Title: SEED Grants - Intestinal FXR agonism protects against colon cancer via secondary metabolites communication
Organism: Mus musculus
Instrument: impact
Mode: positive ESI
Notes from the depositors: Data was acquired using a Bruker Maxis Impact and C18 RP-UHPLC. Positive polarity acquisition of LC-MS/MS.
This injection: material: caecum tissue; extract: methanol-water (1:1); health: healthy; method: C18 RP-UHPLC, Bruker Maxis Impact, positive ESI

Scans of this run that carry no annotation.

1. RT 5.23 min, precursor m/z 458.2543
TALL: 183.1022. MEDIUM: 182.0963, 184.1058.

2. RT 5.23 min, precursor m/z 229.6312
TALL: 183.1023, 199.0735. MEDIUM: 165.0688, 166.0739, 181.0873, 182.0947, 184.1070. SHORT: 93.0578, 105.0674, 118.0706, 119.0522, 119.0708, 132.0540, 147.0688, 149.0731, 159.0553, 164.0592, 165.0103, 166.0436, 166.1261, 167.0797, 174.0570, 179.0924, 185.1116, 195.0980, 196.0987, 197.1195, 198.0689, 200.0786, 213.0628, 214.1213.

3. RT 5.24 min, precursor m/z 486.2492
TALL: 197.1177. MEDIUM: 183.1016, 198.1209. SHORT: 91.0524, 105.0683, 177.0766, 195.1030, 196.1107, 199.1228, 486.2483.

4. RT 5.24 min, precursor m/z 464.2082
TALL: 197.1179. MEDIUM: 145.1011, 183.1031, 194.0946, 195.1048, 196.1109, 198.1226. SHORT: 116.0567, 149.1313, 149.9505, 153.0893, 159.1152, 161.0379, 173.1273, 174.1395, 181.0894, 184.0976, 187.1476, 197.1773, 198.0968, 199.0707, 210.1285, 213.1281, 224.1763, 225.1369, 229.1578, 304.1310, 309.2523, 354.2047, 356.2672, 368.2602, 386.2662, 409.1574, 428.2558, 446.2722, 447.2709.

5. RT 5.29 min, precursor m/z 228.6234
TALL: 166.0758, 183.1025. MEDIUM: 182.0959, 184.1064, 199.0735. SHORT: 129.0332, 131.0701, 146.0587, 147.0437, 156.0436, 163.0614, 165.0695, 167.0801, 168.0820, 174.0554, 180.0796, 181.0866, 198.0663, 200.0767.

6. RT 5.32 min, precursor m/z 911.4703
TALL: 183.1021, 458.3231. MEDIUM: 182.0976, 409.1608, 459.3266. SHORT: 84.0827, 120.0797, 129.1008, 184.1063, 235.1341, 253.1056, 273.1472, 311.2212, 321.1856, 455.1893, 460.3162, 522.2140, 524.2723, 525.2543, 554.2733.

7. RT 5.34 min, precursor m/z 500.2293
TALL: 211.0970. MEDIUM: 197.1179, 211.1337, 212.1004, 456.2726. SHORT: 147.1161, 167.0786, 182.0957, 183.1040, 184.0825, 196.1148, 198.0885, 198.1191, 210.0903, 212.1362, 213.0955, 227.0915, 227.1290, 235.1363, 257.1389, 267.0879, 313.2274, 455.2620, 497.3589, 498.2494.

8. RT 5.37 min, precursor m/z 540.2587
TALL: 235.1340, 236.1392. MEDIUM: 220.1097, 234.1283, 398.1968, 540.2606. SHORT: 177.0755, 183.1013, 184.1089, 196.1081, 197.1183, 221.1136, 237.1456, 253.1439, 268.1320, 397.1893, 399.1998, 426.1946, 427.1998.

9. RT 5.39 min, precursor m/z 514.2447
TALL: 225.1133. MEDIUM: 183.1023, 226.1167. SHORT: 182.0956, 184.0869, 211.1332, 224.1060, 257.1385.

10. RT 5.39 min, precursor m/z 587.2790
TALL: 211.1338. MEDIUM: 210.1281, 212.1375. SHORT: 211.0974.

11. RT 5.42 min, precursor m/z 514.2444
TALL: 211.1337, 225.1122. MEDIUM: 183.1024, 197.1177, 212.1372. SHORT: 182.0938, 184.0872, 184.1045, 210.1278, 224.1060, 226.1166.

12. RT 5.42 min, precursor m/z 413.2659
TALL: 413.2651. MEDIUM: 183.1004, 397.3065, 411.2738. SHORT: 70.0643, 79.0726, 93.0686, 105.0684, 116.0671, 121.1040, 123.0808, 127.1189, 128.9665, 133.1001, 135.1217, 161.1300, 175.0684, 193.1197, 207.1413, 213.1646, 215.1840, 241.1924, 249.1162, 253.1926, 255.2092, 266.2052, 275.1983, 276.0334, 303.2282, 339.2183, 341.1430, 353.2033, 381.3217, 397.3402, 398.1646, 398.3306.

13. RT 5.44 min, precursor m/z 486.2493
TALL: 213.1134. MEDIUM: 198.0902, 214.1156, 274.1439. SHORT: 146.0603, 164.0690, 183.1036, 184.1045, 197.1192, 199.0967, 212.1050, 241.1098, 275.1483.

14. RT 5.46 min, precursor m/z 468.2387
TALL: 197.1181. MEDIUM: 196.1120, 198.1210. SHORT: 182.0946, 183.1025.

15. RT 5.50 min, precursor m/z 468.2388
TALL: 197.1183. MEDIUM: 183.1021, 196.1115, 198.1213. SHORT: 184.1052, 431.2430, 449.2611.

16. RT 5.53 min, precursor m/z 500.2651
TALL: 197.1178, 211.1336, 500.2647. MEDIUM: 196.1112, 198.1241, 210.1264, 212.1397, 227.0912, 374.1974. SHORT: 159.0680, 183.1035, 199.0957, 209.1171, 213.1443, 375.2003, 387.1682, 402.1941.

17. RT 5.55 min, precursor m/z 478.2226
TALL: 197.1178, 211.1338. MEDIUM: 196.1111, 198.1201, 212.1373, 478.2224. SHORT: 183.1033, 210.0894, 210.1277, 211.0970.

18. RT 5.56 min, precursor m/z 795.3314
TALL: 197.1180, 409.1618. MEDIUM: 410.1667. SHORT: 130.0677, 183.1012, 196.1133, 198.1214, 211.1334, 222.1287, 257.1884, 401.2304, 411.1663, 411.2666, 473.3275, 486.2459.

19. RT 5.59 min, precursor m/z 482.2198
TALL: 211.0970. MEDIUM: 183.1013, 210.0928, 212.1030. SHORT: 147.0686, 159.0711, 181.0840, 182.1009, 184.1052, 189.1234, 191.0923, 196.1080, 197.1217, 198.1155, 209.1182, 210.1315, 212.1861, 212.2167, 213.1027, 295.2238, 427.0294, 445.2106, 480.3828.

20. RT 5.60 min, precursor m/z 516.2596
TALL: 199.0967, 241.1077. MEDIUM: 200.1005, 211.1343, 240.1017, 242.1109. SHORT: 179.0900, 184.0835, 197.1163, 198.0894, 198.1231, 210.1275, 212.1375, 225.1116, 235.1316.

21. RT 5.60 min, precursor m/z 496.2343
TALL: 183.1020, 225.1125. MEDIUM: 184.1027, 197.1167, 226.1142. SHORT: 182.0960, 184.0855, 210.1243, 211.0969, 211.1330, 213.1649, 220.1143, 224.1060, 227.1250, 232.1651, 266.1423, 297.0894, 306.1246, 316.6964, 413.2346, 414.2506, 429.2307, 431.2523, 432.2496, 449.2560, 467.2577, 468.2690, 494.2603.

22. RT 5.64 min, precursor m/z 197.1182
TALL: 155.0827, 182.0924, 197.1187. MEDIUM: 121.0293, 154.0790, 166.0715, 181.0854. SHORT: 118.0624, 127.0943, 128.0630, 137.0526, 146.0729, 149.0642, 152.0651, 153.0671, 156.0828, 167.0798.

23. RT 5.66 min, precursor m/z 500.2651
TALL: 212.1049, 227.1286. MEDIUM: 228.1318, 500.2648. SHORT: 197.1197, 211.0981, 213.1091, 226.1223, 274.1434.

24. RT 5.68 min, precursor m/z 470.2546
TALL: 197.1184. MEDIUM: 183.1023, 196.1116, 198.1212. SHORT: 182.0953, 470.2539.

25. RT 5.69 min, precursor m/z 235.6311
TALL: 183.1024, 197.1176. MEDIUM: 182.0952, 184.1059. SHORT: 146.0599, 162.0549, 163.0616, 166.0752, 167.0800, 169.0886, 181.0875, 196.1107, 198.1228.

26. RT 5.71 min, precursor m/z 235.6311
TALL: 183.1023, 197.1183. MEDIUM: 182.0953, 184.1062. SHORT: 147.0436, 155.0841, 162.0552, 163.0625, 166.0752, 169.0892, 181.0866, 196.1109, 198.1234.

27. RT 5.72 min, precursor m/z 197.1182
TALL: 155.0833, 182.0941, 197.1183. MEDIUM: 154.0764, 181.0870. SHORT: 116.0914, 117.9314, 129.0695, 129.1403, 131.0688, 142.0766, 147.0823, 148.9780, 152.0603, 153.0663, 156.0860, 165.0699, 166.0746, 167.0814, 168.0887, 169.0950, 180.0801, 183.0985, 194.0927, 195.1023.

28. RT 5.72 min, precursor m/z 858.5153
TALL: 197.1181, 470.2535. MEDIUM: 196.1120, 198.1207, 469.2489, 471.2585. SHORT: 211.0974, 375.2131, 437.1957, 472.2621.

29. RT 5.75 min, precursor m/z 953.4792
TALL: 197.1181, 211.0967, 437.1942, 506.2193. MEDIUM: 196.1114, 198.1235, 210.0895, 212.1015, 438.1987, 484.2407, 507.2156, 528.1931, 558.2097. SHORT: 120.0831, 169.1331, 183.1014, 186.0818, 197.1492, 211.1314, 266.1516, 292.0914, 466.2588, 471.2822, 472.2365, 473.2880, 522.1884, 527.1958, 529.1954, 531.1846, 536.2227, 538.2415, 540.2010, 556.1661, 563.5287, 712.1782, 848.7956.

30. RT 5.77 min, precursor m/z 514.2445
TALL: 199.0974, 241.1079, 274.1432. MEDIUM: 146.0598, 164.0701, 242.1108, 275.1466. SHORT: 148.0743, 159.0654, 179.0908, 198.0919, 200.0998, 211.1338, 240.1018, 256.1329, 276.1575.

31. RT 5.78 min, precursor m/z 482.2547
TALL: 197.1180, 211.1335, 482.2537. MEDIUM: 196.1122, 198.1207, 212.1377. SHORT: 109.0653, 210.1280, 211.0978, 276.1745, 277.1801, 467.2276.

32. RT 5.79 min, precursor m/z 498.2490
TALL: 183.1023, 225.1129. MEDIUM: 226.1163. SHORT: 182.0960, 184.0868, 224.1066.

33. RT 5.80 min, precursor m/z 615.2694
TALL: 168.0903, 225.1122, 326.1403. MEDIUM: 195.1021, 327.1419. SHORT: 167.0826, 172.0569, 182.0933, 183.1004, 209.1180, 224.1042, 226.1180, 319.0829, 325.1364, 328.1342, 491.2576, 532.6523, 554.2150, 572.2143, 573.2366, 613.3531.

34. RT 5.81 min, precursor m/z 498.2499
TALL: 183.1024, 225.1130. MEDIUM: 226.1166. SHORT: 182.0959, 184.0874, 224.1066.

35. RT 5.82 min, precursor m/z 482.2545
TALL: 197.1179, 211.1336, 482.2554. MEDIUM: 196.1114, 210.1274, 212.1370. SHORT: 109.0660, 198.1223, 211.0988, 276.1708, 277.1806, 467.2315.

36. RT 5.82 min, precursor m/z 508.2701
TALL: 235.1338, 236.1405, 508.2707. MEDIUM: 237.1125. SHORT: 168.0905, 219.1031, 220.1109, 221.1177, 234.1268, 237.1442, 268.1328, 490.2583.

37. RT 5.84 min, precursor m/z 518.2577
TALL: 197.1181. MEDIUM: 196.1119, 198.1211. SHORT: 211.1343.

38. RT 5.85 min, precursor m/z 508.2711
TALL: 235.1341, 236.1408, 508.2710. MEDIUM: 220.1124, 234.1281, 237.1118. SHORT: 81.0689, 154.1206, 167.0852, 175.1138, 183.1009, 194.0367, 195.1384, 197.1173, 199.0691, 207.1013, 211.1346, 233.1131, 236.1005, 237.1458, 238.1207, 241.1244, 253.1991, 258.0894, 259.0308, 266.1089, 269.1415, 333.1652, 335.1882, 389.2001, 403.1652, 424.4686, 443.1992, 477.2361, 490.2614, 506.4111.

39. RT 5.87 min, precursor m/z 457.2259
TALL: 183.1026, 184.0862. MEDIUM: 185.0907. SHORT: 166.0791, 182.0981, 197.1200, 210.1285, 211.1354.

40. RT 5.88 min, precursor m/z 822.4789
TALL: 183.1033, 197.1183. MEDIUM: 196.1119, 198.1218, 486.2497. SHORT: 84.0452, 91.0732, 101.0692, 131.0869, 136.0752, 162.0956, 169.1012, 172.1160, 182.0938, 184.1057, 211.1323, 229.1277, 272.1303, 295.1503, 296.1418, 335.2211, 429.2141, 441.2490, 484.2407, 484.2715, 485.2359, 487.2685, 515.3347, 604.3829, 658.6862, 668.0284, 703.3660, 770.4291, 801.9542, 807.4500, 808.3909.
